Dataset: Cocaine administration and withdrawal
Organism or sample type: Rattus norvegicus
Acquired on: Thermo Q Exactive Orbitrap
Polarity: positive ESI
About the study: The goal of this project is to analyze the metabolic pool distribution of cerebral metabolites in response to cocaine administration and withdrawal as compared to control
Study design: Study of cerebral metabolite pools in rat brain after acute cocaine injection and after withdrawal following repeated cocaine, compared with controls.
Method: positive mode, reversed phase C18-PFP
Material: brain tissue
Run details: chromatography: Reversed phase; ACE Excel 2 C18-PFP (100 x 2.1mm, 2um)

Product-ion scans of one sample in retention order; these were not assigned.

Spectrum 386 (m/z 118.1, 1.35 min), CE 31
1. 72.1	999
2. 76.1	42
3. 100.1	917

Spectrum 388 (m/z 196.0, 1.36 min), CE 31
1. 178.0	999
2. 179.1	59
3. 196.1	265

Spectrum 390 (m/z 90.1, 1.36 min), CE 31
1. 61.2	184
2. 61.9	602
3. 72.1	999
4. 90.2	62

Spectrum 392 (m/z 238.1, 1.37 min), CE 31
1. 192.2	61
2. 194.1	181
3. 220.1	999
4. 221.1	63

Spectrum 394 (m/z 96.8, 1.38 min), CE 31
1. 55.2	371
2. 67.1	59
3. 68.4	90
4. 69.2	999
5. 79.1	226
6. 82.1	45

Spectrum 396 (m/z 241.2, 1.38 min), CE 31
1. 84.1	220
2. 128.1	333
3. 144.1	163
4. 168.1	44
5. 196.1	999
6. 197.2	103
7. 213.2	69
8. 222.1	106
9. 223.1	41
10. 241.2	68

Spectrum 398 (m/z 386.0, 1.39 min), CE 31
1. 134.1	68
2. 250.0	999

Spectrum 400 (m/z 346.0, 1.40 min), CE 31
1. 152.2	999

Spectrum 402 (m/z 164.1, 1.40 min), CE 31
1. 89.1	167
2. 107.1	584
3. 108.1	60
4. 117.2	83
5. 118.1	270
6. 119.2	75
7. 121.1	47
8. 131.0	86
9. 131.9	999
10. 133.3	83
11. 134.0	512
12. 135.0	67
13. 136.0	46
14. 137.1	165
15. 145.1	106
16. 146.1	240
17. 147.1	126
18. 149.2	55
19. 164.1	125

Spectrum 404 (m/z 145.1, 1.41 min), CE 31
1. 85.1	999
2. 86.2	69
3. 103.1	49
4. 127.1	468

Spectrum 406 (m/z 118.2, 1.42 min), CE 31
1. 72.1	999

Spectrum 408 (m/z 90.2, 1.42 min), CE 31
1. 61.2	215
2. 62.0	539
3. 72.1	999
4. 73.2	67

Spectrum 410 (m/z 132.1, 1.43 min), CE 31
1. 86.1	999

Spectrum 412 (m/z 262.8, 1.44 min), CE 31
1. 86.2	40
2. 132.1	999
3. 173.1	100
4. 187.0	148
5. 213.1	43
6. 216.8	66
7. 231.0	335
8. 245.2	86

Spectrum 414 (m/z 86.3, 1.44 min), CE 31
1. 69.1	999

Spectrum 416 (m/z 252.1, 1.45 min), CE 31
1. 136.1	383
2. 162.1	340
3. 188.1	73
4. 192.1	117
5. 206.1	578
6. 207.0	50
7. 234.1	999
8. 235.2	103

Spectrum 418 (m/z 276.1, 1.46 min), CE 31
1. 145.1	368
2. 258.1	999

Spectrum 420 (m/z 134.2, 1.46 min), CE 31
1. 86.2	535
2. 87.2	999
3. 88.2	82

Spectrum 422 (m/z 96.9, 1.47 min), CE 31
1. 55.3	130
2. 67.3	96
3. 69.1	999
4. 79.2	473
5. 97.1	75

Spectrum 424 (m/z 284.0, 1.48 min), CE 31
1. 152.1	999

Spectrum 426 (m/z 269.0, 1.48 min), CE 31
1. 137.2	999

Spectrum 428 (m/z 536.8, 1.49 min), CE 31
1. 269.0	999

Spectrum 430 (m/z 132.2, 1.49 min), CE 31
1. 86.3	999

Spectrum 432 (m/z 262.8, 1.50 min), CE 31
1. 86.2	188
2. 131.1	539
3. 132.2	134
4. 148.2	340
5. 149.2	138
6. 152.2	138
7. 162.0	116
8. 173.0	435
9. 178.1	187
10. 187.1	231
11. 204.2	999
12. 205.2	170
13. 216.0	331
14. 217.0	472
15. 218.0	214
16. 220.4	228
17. 221.3	226
18. 229.9	160
19. 230.9	601
20. 235.3	114
21. 244.1	719
22. 245.2	402

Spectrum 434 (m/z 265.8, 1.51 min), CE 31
1. 131.1	177
2. 132.2	276
3. 134.4	67
4. 135.2	133
5. 176.1	64
6. 180.2	301
7. 190.0	72
8. 191.1	999
9. 192.1	165
10. 201.3	79
11. 207.2	74
12. 214.9	61
13. 219.0	392
14. 220.1	109
15. 221.2	151
16. 229.2	65
17. 234.0	114
18. 237.0	213
19. 238.1	88
20. 247.1	473
21. 248.2	221
22. 250.9	543

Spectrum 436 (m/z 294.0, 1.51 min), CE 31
1. 276.2	999

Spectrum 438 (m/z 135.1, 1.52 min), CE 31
1. 89.2	999

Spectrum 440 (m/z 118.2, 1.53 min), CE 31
1. 72.1	999

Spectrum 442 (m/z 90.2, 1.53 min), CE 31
1. 60.0	46
2. 61.2	232
3. 62.1	575
4. 72.1	999
5. 73.2	63
6. 90.0	64

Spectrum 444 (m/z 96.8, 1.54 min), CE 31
1. 55.3	294
2. 68.1	191
3. 69.1	999
4. 79.2	492

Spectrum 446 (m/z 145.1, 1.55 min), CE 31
1. 85.1	999
2. 86.1	69
3. 99.2	41
4. 103.1	54
5. 127.1	545

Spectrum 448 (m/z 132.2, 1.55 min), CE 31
1. 86.2	999

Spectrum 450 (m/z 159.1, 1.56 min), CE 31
1. 99.1	999
2. 100.1	630
3. 117.2	129
4. 140.4	45
5. 141.1	250

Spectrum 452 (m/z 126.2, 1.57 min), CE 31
1. 109.1	999

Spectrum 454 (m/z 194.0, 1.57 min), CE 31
1. 152.1	999

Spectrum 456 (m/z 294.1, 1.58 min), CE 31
1. 276.1	999

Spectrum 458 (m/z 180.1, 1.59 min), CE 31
1. 110.1	233
2. 132.2	43
3. 133.1	165
4. 134.1	197
5. 135.1	338
6. 136.1	63
7. 137.1	999
8. 138.2	208
9. 151.0	55
10. 152.2	142
11. 161.1	66
12. 162.1	429
13. 163.1	560
14. 165.1	117
15. 180.2	700

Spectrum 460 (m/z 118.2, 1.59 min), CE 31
1. 72.2	999

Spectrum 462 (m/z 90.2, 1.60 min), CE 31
1. 61.0	216
2. 61.9	922
3. 72.1	999

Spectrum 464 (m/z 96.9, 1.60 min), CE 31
1. 55.1	285
2. 67.1	60
3. 69.2	999
4. 79.2	379

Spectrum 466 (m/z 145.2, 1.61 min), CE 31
1. 85.1	999
2. 86.1	65
3. 99.2	40
4. 103.1	52
5. 127.1	527

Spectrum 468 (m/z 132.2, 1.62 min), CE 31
1. 86.2	999

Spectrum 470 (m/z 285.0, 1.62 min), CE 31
1. 153.1	999

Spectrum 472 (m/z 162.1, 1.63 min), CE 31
1. 90.1	136
2. 116.1	339
3. 144.0	999

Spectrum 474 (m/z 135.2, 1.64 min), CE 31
1. 89.2	999

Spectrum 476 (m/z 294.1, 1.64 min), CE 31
1. 210.2	72
2. 276.1	999

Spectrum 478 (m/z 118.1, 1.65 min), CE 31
1. 72.2	999

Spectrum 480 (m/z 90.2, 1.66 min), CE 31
1. 60.3	44
2. 61.5	425
3. 62.1	669
4. 72.1	999
5. 73.1	83
6. 90.1	54

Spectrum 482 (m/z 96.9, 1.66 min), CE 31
1. 54.2	81
2. 55.1	525
3. 68.1	84
4. 69.2	999
5. 79.1	400
6. 88.1	281
7. 96.9	105

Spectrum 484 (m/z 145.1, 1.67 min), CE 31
1. 85.1	999
2. 86.2	62
3. 103.1	46
4. 127.1	475

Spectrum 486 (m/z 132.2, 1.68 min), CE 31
1. 86.2	999

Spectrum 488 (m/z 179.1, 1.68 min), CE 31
1. 105.1	54
2. 132.1	63
3. 133.1	247
4. 134.1	91
5. 146.0	42
6. 146.9	104
7. 149.5	48
8. 150.1	96
9. 151.1	187
10. 152.1	84
11. 160.0	84
12. 161.2	146
13. 162.1	999
14. 163.1	107
15. 179.1	128

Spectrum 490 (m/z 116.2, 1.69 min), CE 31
1. 70.1	999

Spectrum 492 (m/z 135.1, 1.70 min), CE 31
1. 89.1	999

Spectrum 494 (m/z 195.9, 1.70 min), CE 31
1. 89.1	224
2. 133.1	234
3. 138.1	345
4. 151.1	83
5. 154.1	89
6. 163.9	999
7. 177.0	178
8. 178.1	182

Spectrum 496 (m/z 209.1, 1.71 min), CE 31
1. 192.1	999

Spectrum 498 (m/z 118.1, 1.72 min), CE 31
1. 72.1	999

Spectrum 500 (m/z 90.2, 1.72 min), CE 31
1. 61.1	216
2. 62.0	784
3. 72.1	999
4. 73.1	60

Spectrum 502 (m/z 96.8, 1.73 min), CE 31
1. 55.2	450
2. 69.2	999
3. 70.3	56
4. 79.2	744
5. 97.1	95

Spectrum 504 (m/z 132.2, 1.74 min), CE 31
1. 86.1	999

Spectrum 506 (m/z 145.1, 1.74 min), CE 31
1. 85.2	999
2. 86.1	42
3. 127.1	351

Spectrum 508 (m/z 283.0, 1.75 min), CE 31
1. 137.1	999

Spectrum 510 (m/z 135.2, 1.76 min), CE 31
1. 89.2	999
